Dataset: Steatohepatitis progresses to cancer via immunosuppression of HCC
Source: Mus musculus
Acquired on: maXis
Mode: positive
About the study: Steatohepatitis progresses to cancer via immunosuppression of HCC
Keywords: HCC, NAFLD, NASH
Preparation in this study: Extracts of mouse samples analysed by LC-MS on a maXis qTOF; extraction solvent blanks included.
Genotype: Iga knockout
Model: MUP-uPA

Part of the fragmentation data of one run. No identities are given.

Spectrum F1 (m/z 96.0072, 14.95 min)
{"mz": [76.9987, 77.9963, 86.0036, 87.0020, 90.9473, 96.0067],
 "int": [3, 16, 4, 100, 7, 46]}

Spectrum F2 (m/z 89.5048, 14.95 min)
{"mz": [77.9957, 86.0042, 87.0017, 88.0035],
 "int": [12, 16, 100, 5]}

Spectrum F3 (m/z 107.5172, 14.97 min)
{"mz": [77.9955, 86.0042, 87.0019, 95.0096, 96.0076, 99.9448],
 "int": [17, 10, 100, 4, 30, 10]}

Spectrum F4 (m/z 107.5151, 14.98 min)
{"mz": [76.9974, 77.9966, 86.0038, 87.0017, 90.9447, 93.0196, 95.0061, 96.0073, 99.9461],
 "int": [3, 15, 12, 100, 5, 4, 4, 41, 6]}

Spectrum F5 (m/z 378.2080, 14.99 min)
{"mz": [77.0353, 141.0021, 146.9823, 150.0060, 165.0001, 165.0368, 166.9775, 192.9087, 193.0167, 197.9261, 203.9334, 204.8978, 239.0586, 258.1966, 268.8867, 271.8414, 288.8537, 299.8332, 309.9115, 316.2219, 316.8138, 326.7597, 327.3676, 329.1960, 335.1647, 336.1728, 337.1856, 338.1852, 339.1850, 349.9526, 351.8290, 353.1999, 355.1957, 356.2005, 358.1971, 376.2219],
 "int": [8, 14, 7, 8, 15, 8, 7, 8, 9, 7, 7, 7, 9, 8, 8, 7, 7, 7, 8, 7, 8, 7, 7, 10, 34, 18, 29, 15, 18, 9, 9, 13, 100, 9, 13, 9]}

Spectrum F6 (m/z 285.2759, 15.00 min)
{"mz": [90.9463, 94.0640, 97.1016, 101.0481, 130.9888, 145.9577, 153.1238, 159.1317, 168.9257, 169.0184, 169.1523, 178.8725, 203.9464, 205.9282, 213.8854, 214.8896, 218.8744, 230.0350, 236.8816, 237.2158, 237.2412, 238.2181, 239.9245, 241.1934, 242.8856, 244.9105, 256.9992, 257.2026, 257.2477, 258.2498, 260.8953, 262.9685, 264.8698, 275.2559, 276.2731, 283.1459],
 "int": [11, 13, 13, 11, 26, 12, 15, 12, 25, 18, 12, 10, 16, 12, 10, 11, 10, 12, 10, 21, 12, 13, 10, 13, 11, 13, 10, 12, 100, 13, 12, 12, 11, 22, 13, 14]}

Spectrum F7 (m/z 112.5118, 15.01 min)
{"mz": [77.9965, 78.9960, 79.0087, 79.9955, 82.9788, 87.0021, 88.0025, 89.0008, 89.9994, 90.9182, 90.9457, 92.9990, 93.0197, 96.0066, 97.0082, 98.0043, 99.0118, 99.9464, 100.0097, 100.9409, 106.0136, 107.0144, 108.9556, 109.0158],
 "int": [27, 11, 7, 13, 7, 82, 52, 33, 6, 5, 100, 7, 6, 43, 68, 31, 49, 9, 29, 29, 35, 15, 20, 19]}

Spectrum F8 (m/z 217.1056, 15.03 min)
{"mz": [84.9588, 90.9454, 92.9005, 97.9634, 107.9472, 108.9558, 112.9875, 113.9665, 131.0021, 132.9559, 134.9555, 142.9521, 149.9636, 150.9671, 151.9696, 155.9713, 159.9377, 167.9658, 169.1091, 173.9591, 173.9848, 174.9679, 175.9870, 177.0094, 189.1380, 191.9698, 192.9821, 194.9664, 195.0179, 202.1407, 209.0933, 209.9785, 210.9859, 211.9826, 214.9173, 215.0855],
 "int": [14, 11, 8, 7, 8, 6, 6, 8, 12, 74, 7, 26, 9, 100, 9, 15, 8, 9, 6, 46, 10, 6, 7, 12, 9, 46, 12, 7, 11, 8, 8, 20, 6, 6, 12, 6]}
